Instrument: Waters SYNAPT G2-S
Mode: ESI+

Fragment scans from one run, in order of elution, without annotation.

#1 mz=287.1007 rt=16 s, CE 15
120.9479 35
138.8867 35
156.0445 100
156.8869 39
161.1320 33
204.9674 35
219.8788 75
227.8858 47
230.8868 86
251.9016 53

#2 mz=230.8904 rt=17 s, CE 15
101.9996 49
131.8973 49
136.0527 88
136.9339 49
148.9120 100
173.0560 56
173.9658 51
180.9218 63
190.9477 65
216.9396 51

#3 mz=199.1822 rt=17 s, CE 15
118.9220 88
119.0842 32
120.9555 100
122.9511 33
137.9674 80
140.0418 30
140.9268 35
146.0699 50
161.9826 78
173.0819 40

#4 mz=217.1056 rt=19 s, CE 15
102.1004 74
115.0554 69
118.9202 60
127.9693 45
130.0794 98
136.9337 76
156.8918 40
178.1794 48
193.0869 100
200.1982 60

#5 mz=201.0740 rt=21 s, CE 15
105.1132 69
128.0607 65
156.8904 60
158.0366 66
167.9196 86
188.1050 100

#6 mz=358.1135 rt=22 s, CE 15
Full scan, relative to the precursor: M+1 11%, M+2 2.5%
116.0713 100
132.0443 70
135.0641 65
151.0371 76
151.9261 65
178.0458 68
207.0849 70
233.8371 68
271.8393 62
296.0567 65

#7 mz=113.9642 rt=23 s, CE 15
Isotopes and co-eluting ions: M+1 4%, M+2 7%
100.2435 79
100.2506 79
101.2286 64
103.1791 83
103.4505 100
108.9588 66

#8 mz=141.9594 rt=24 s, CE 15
102.0173 71
102.9541 54
107.1282 64
132.2402 100

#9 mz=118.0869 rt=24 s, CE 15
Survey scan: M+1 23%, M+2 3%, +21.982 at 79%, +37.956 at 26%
107.0696 80
118.0878 100

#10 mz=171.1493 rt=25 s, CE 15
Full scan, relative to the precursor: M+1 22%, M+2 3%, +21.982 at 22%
112.1152 54
120.9560 58
138.1756 88
144.9724 100
153.0664 77
156.0456 92
158.0958 92

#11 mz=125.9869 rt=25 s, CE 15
118.9164 100

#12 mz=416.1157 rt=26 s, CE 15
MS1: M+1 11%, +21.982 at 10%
115.9037 75
203.1342 43
249.8334 87
260.2557 67
272.1605 49
295.0811 67
296.7707 56
313.9188 53
314.8096 46
398.1050 100

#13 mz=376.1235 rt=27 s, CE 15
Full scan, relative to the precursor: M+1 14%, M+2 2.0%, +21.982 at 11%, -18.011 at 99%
121.0537 59
122.0613 61
128.0352 72
161.8026 65
167.8797 70
183.9121 100
248.1228 59
267.8467 65
280.7106 74
342.2657 61

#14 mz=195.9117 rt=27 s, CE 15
112.9962 52
118.9215 100
120.9550 42
129.0717 44
135.0454 60
138.0644 62
138.9614 46
142.0743 50
154.9814 46
157.9649 56

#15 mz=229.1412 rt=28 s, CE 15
122.9486 36
130.8982 77
132.9057 30
148.9083 100
149.9111 48
152.0701 42
156.9766 46
166.9298 35
174.1256 38
202.1144 27

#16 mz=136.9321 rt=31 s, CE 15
101.3012 100
110.5188 100
112.7095 82
113.7445 100
114.3668 38
119.0089 49
120.0827 42
121.1908 77
126.6523 39
131.5007 52

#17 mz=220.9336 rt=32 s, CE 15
108.9617 100
110.9622 76
118.9211 50
124.0397 49
126.9710 43
137.9128 61
161.1005 46
161.9619 42
183.9634 54
190.0199 46

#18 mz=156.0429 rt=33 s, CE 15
112.9231 100
130.9332 53
140.9178 74

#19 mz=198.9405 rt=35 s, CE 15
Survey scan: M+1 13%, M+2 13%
108.9619 40
110.0734 13
110.9614 21
112.9230 42
127.9739 15
140.9180 100
142.9530 14
154.9699 13
158.9243 16
182.9598 25

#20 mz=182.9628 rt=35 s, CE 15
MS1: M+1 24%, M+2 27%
102.9240 30
108.9632 78
110.0455 32
112.9223 26
126.9724 100
140.9147 22
143.9551 26
144.9832 38
165.9863 33
171.0791 46

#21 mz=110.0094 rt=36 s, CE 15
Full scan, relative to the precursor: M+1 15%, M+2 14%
109.1207 100

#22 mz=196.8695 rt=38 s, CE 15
102.0878 60
110.0116 71
115.1050 82
118.9205 92
136.9306 100
140.8688 59
152.1485 71
159.1902 59
176.1779 60
179.0692 84

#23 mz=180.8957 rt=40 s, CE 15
109.0778 37
110.0570 100
111.4416 25

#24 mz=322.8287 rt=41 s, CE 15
110.0070 62
138.0547 100
148.9279 45
159.0088 45
163.1095 55
177.0245 46
186.9113 60
193.8743 54
211.0688 65
262.8932 72

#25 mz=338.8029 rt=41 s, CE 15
108.0531 55
110.0695 54
114.0662 95
115.0614 47
143.0275 51
180.8939 37
180.9022 64
196.8712 89
203.1543 100
306.1206 39

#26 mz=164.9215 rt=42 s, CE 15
104.9687 100
106.0676 60

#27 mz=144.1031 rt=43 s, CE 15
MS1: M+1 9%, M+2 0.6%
102.0556 2
144.1024 100

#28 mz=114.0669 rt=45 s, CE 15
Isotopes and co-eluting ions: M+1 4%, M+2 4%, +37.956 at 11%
114.0691 100
114.0897 14

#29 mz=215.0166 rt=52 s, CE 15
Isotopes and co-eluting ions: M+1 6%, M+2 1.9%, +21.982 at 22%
112.0747 67
113.0808 100
113.9623 94
126.1530 96
142.0312 77
155.0520 72
158.0825 95
158.0950 78
175.1121 61
200.1272 68

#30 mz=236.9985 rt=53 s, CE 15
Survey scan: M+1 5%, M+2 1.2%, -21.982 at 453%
130.9969 67
131.0606 67
144.1028 57
147.0585 63
158.0584 100
166.0646 75
174.8605 63
179.0812 80
210.0528 67
236.9965 59
